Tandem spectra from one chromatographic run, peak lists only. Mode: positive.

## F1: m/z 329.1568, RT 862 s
m/z Int.
329.1553 1.00
327.3857 0.11
327.1573 0.08
326.3832 0.07
304.9179 0.08
293.0858 0.08
286.9889 0.06
283.9023 0.05
283.1502 0.24
265.8973 0.08
263.8896 0.09
241.8980 0.04
237.1481 0.08
219.8797 0.09
212.8752 0.07
198.0856 0.08
177.0870 0.07
159.9648 0.04
159.1195 0.07
158.9632 0.24
91.0557 0.09
90.9749 0.32

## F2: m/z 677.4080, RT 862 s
m/z Int.
677.4076 1.00
675.4458 0.28
674.4690 0.09
674.1787 0.08
664.4497 0.10
663.4547 0.54
631.3931 0.11
607.7091 0.08
607.3916 0.45
560.9627 0.07
551.3748 0.07
551.3336 0.28
509.1317 0.06
496.2694 0.11
495.2664 0.39
467.2914 0.09
439.2096 0.14
396.2278 0.06
383.1415 0.22
344.7610 0.06
328.0795 0.06
327.1289 0.06
282.2913 0.10
261.1636 0.06
255.1533 0.06
221.0327 0.08
184.8874 0.07
87.0399 0.11

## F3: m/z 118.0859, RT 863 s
m/z Int.
118.0851 1.00
98.0611 0.06

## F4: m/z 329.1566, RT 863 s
m/z Int.
327.2720 0.29
327.2108 0.37
323.2358 0.28
304.9140 0.29
287.9183 0.63
283.1535 1.00
259.8828 0.19
258.8899 0.24
246.8844 0.27
245.8735 0.16
244.8836 0.27
240.2668 0.16
230.8978 0.20
222.8677 0.27
221.1888 0.39
213.0508 0.19
158.9637 0.21
95.0468 0.32
90.9754 0.88

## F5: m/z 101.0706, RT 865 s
m/z Int.
101.0706 1.00
97.9884 0.02

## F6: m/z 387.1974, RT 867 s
m/z Int.
387.1974 1.00
385.2595 0.62
385.1890 0.04
384.9130 0.03
384.7057 0.05
344.1336 0.03
342.7829 0.03
341.1992 0.10
339.7829 0.05
318.9337 0.03
317.9449 0.06
300.9275 0.03
261.0592 0.05
220.8481 0.06
218.9240 0.07
208.9194 0.05
184.8896 0.04
177.1237 0.05
158.0166 0.04
136.0077 0.05
133.9680 0.04
105.9092 0.04
80.9482 0.20

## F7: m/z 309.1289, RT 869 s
m/z Int.
309.1294 1.00
293.1598 0.07
269.2941 0.08
269.1471 0.08
264.0820 0.11
263.1176 0.08
239.8596 0.13
222.9722 0.11
221.1012 0.07
191.8876 0.10
180.1213 0.05
172.9783 0.11
157.1413 0.09
138.9089 0.08
125.1059 0.08
90.9748 0.14
80.9478 0.26

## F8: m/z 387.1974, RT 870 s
m/z Int.
387.1973 1.00
385.6544 0.05
385.2598 0.83
385.1956 0.11
377.2761 0.12
348.9861 0.07
342.1885 0.12
341.1857 0.28
331.3705 0.15
331.1888 0.06
321.1474 0.11
304.9796 0.08
300.8070 0.09
287.2023 0.12
274.8880 0.09
274.1530 0.08
218.9107 0.08
218.8599 0.06
216.9203 0.24
202.8992 0.09
200.8557 0.08
191.0242 0.11
90.9753 0.17
80.9450 0.08

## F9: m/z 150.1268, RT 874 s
m/z Int.
150.1256 1.00
134.0883 0.05
133.0724 0.05
111.0635 0.04
80.9463 0.10

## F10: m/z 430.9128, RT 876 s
m/z Int.
429.2815 0.22
429.2432 0.04
429.1738 0.04
429.0658 0.04
428.3073 0.06
428.2058 0.05
419.7565 0.07
371.1570 0.05
362.9344 0.04
320.8652 0.08
301.1163 0.06
296.0044 0.05
294.9388 0.07
284.1939 0.04
228.9452 0.04
226.9506 1.00
226.9017 0.04
226.8592 0.05
216.9235 0.07
184.8886 0.11
179.0265 0.05
176.9740 0.05
165.0863 0.04
158.9626 0.23
150.9817 0.06
130.9690 0.04
91.0055 0.05
90.9743 0.08

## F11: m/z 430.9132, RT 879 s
m/z Int.
429.3486 0.07
429.2731 0.10
429.2211 0.05
428.3914 0.08
412.2233 0.06
409.6981 0.07
390.8034 0.05
384.8793 0.06
362.9183 0.14
361.2420 0.07
348.8242 0.06
343.9881 0.07
311.2939 0.08
296.8611 0.06
270.8796 0.08
266.2878 0.07
248.9292 0.06
228.9453 0.08
227.9510 0.07
226.9500 1.00
168.9197 0.05
158.9674 0.20
147.0019 0.06
133.1054 0.08
127.0374 0.06
118.0858 0.06
98.9850 0.07
90.9770 0.33

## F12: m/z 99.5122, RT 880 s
m/z Int.
97.0111 1.00
88.0058 0.73
74.9369 0.05

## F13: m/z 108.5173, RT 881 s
m/z Int.
106.0201 0.15
98.9529 0.07
98.0134 1.00
97.9507 0.10
97.0100 0.20
96.0098 0.26
88.0054 0.08
87.0038 0.27
86.0093 0.08
85.0083 0.10

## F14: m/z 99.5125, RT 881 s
m/z Int.
98.0060 0.14
97.0092 1.00
96.0095 0.07
92.9485 0.05
89.0031 0.05
88.0050 0.25

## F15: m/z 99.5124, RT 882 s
m/z Int.
98.0071 0.21
97.0093 1.00
91.0044 0.04
89.0037 0.05
88.0046 0.51
87.0036 0.18
80.9562 0.04

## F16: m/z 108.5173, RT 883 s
m/z Int.
105.0150 0.17
99.0110 0.06
98.0145 0.56
97.0264 0.06
97.0102 0.09
96.0101 0.62
95.0032 0.06
90.9482 0.06
89.0048 0.09
87.0996 0.07
87.0050 1.00
86.0058 0.11
78.0959 0.07
78.0001 0.05

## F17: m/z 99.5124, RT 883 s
m/z Int.
98.0072 0.36
97.0726 0.07
97.0098 1.00
96.0631 0.04
96.0105 0.16
90.9472 0.05
89.0043 0.05
88.0055 0.32
87.0025 0.23
79.9949 0.07
78.9998 0.05

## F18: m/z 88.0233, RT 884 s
m/z Int.
88.0253 0.95
86.0083 1.00
85.9909 0.81

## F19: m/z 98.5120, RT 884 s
m/z Int.
97.0086 0.50
96.0088 1.00
95.9328 0.05
92.9501 0.06
91.9922 0.05
90.0107 0.08
88.0699 0.09
88.0046 0.42
87.0054 0.96
86.0274 0.07
86.0077 0.24
78.9988 0.08

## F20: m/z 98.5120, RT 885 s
m/z Int.
97.0089 0.39
96.0079 0.54
95.9377 0.05
95.0112 0.21
90.9465 0.05
89.9390 0.04
88.0206 0.06
88.0060 0.11
87.0048 1.00
79.0164 0.05

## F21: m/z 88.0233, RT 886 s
m/z Int.
88.0241 1.00
86.0079 0.72
85.0073 0.22
77.9990 0.60
77.0013 0.35

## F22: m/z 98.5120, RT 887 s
m/z Int.
97.0115 0.10
96.0094 1.00
95.0096 0.08
94.9600 0.10
90.9476 0.10
88.0020 0.05
87.0047 0.46
78.0009 0.09

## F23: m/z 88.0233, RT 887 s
m/z Int.
86.0059 1.00
85.0061 0.22
77.9973 0.16

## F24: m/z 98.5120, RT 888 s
m/z Int.
97.0087 0.09
96.0089 0.77
95.0110 0.04
91.8953 0.04
90.9479 0.10
90.9125 0.05
88.9547 0.05
88.0019 0.06
87.0042 1.00
78.0011 0.09

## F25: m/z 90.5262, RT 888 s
m/z Int.
88.0236 0.22
88.0042 0.04
87.0047 1.00
86.9843 0.05
79.0212 0.08

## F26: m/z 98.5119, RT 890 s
m/z Int.
97.0102 0.11
96.0091 0.76
90.9473 0.11
90.0063 0.03
87.0040 1.00
86.0079 0.03
77.9987 0.04

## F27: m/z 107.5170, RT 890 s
m/z Int.
97.0221 0.11
96.0128 0.16
95.0099 1.00
93.0240 0.13
87.0044 0.82
86.0068 0.37
78.0328 0.12
77.9990 0.13

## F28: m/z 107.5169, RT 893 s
m/z Int.
106.0056 0.14
104.0149 0.25
100.0245 0.18
98.9482 0.15
98.0166 0.39
96.0102 0.93
95.0115 0.49
87.1223 0.07
87.0726 0.16
87.0042 1.00
86.0071 0.56
77.0188 0.10
75.8786 0.20

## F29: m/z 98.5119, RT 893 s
m/z Int.
96.0092 1.00
95.0114 0.05
90.9459 0.05
87.0045 0.84
86.0064 0.03
77.9984 0.04

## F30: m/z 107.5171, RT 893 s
m/z Int.
104.0178 0.06
99.9525 0.05
99.0225 0.05
98.1133 0.06
98.0142 0.26
96.0101 0.10
95.0126 1.00
93.0213 0.07
90.9501 0.20
88.9560 0.04
87.0042 0.18
86.0074 0.95
84.0188 0.13
78.0004 0.07
76.9918 0.11

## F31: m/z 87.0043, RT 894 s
m/z Int.
87.0045 1.00
77.9986 0.31

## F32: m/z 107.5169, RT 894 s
m/z Int.
104.0186 0.10
99.0158 0.08
98.9479 0.07
98.0150 0.28
96.0123 0.15
95.0121 0.71
93.0209 0.14
90.9486 0.05
87.0041 0.55
86.0057 1.00
78.0002 0.12
77.0009 0.08

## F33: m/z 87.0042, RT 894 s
m/z Int.
87.0044 1.00
86.0084 0.89

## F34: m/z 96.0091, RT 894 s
m/z Int.
96.0087 1.00
94.0105 0.11
90.9473 0.14
87.0041 0.76
86.0058 0.24

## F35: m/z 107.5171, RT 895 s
m/z Int.
105.0126 0.11
104.0178 0.07
103.9506 0.05
101.0179 0.07
99.1379 0.05
99.0125 0.06
98.0115 0.08
96.0133 0.11
95.0123 0.92
93.0225 0.08
88.9313 0.07
87.0056 0.43
86.0370 0.09
86.0070 1.00

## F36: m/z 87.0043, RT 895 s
m/z Int.
87.0051 1.00
77.9991 0.27

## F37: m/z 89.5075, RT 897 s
m/z Int.
87.0042 1.00
86.0071 0.05
77.9995 0.06

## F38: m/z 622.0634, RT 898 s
m/z Int.
568.3261 0.40
549.2020 0.41
540.0140 0.68
533.4881 0.45
518.5535 0.45
475.9944 0.70
413.9911 0.42
411.9853 0.42
393.9703 0.81
353.9575 0.52
351.9538 0.48
331.9580 0.90
309.9516 0.66
291.9405 0.48
290.9318 0.51
289.9397 0.48
287.9485 0.53
285.9535 1.00
267.9420 0.95
250.9066 0.51
248.9081 0.60
247.9640 0.44
247.9339 0.85
245.9339 0.64
243.9480 0.44
225.9328 0.41
204.9798 0.38
101.9883 0.37

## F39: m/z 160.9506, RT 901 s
m/z Int.
158.9582 0.13
153.9541 0.16
150.9730 0.08
148.9761 0.10
146.9619 0.64
144.9653 0.07
141.9551 0.95
140.9531 0.08
136.9517 0.15
135.9445 0.20
135.9209 0.09
131.9741 0.65
128.9503 0.56
125.9627 0.11
124.9631 0.11
118.9456 0.17
117.9315 0.10
117.8500 0.08
116.9693 0.06
115.9789 0.17
114.9707 1.00
113.9631 0.74
112.9659 0.07
108.9570 0.08
100.9435 0.13
97.9682 0.71
90.9463 0.44
89.9404 0.23

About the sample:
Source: Mus musculus
Acquired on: maXis
Study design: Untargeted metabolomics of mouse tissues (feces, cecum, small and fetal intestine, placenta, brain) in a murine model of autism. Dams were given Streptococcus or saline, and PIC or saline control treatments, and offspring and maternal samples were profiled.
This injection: material: feces; treatment: Streptococcus with saline
Study: CalTech murine model autism study
Tags: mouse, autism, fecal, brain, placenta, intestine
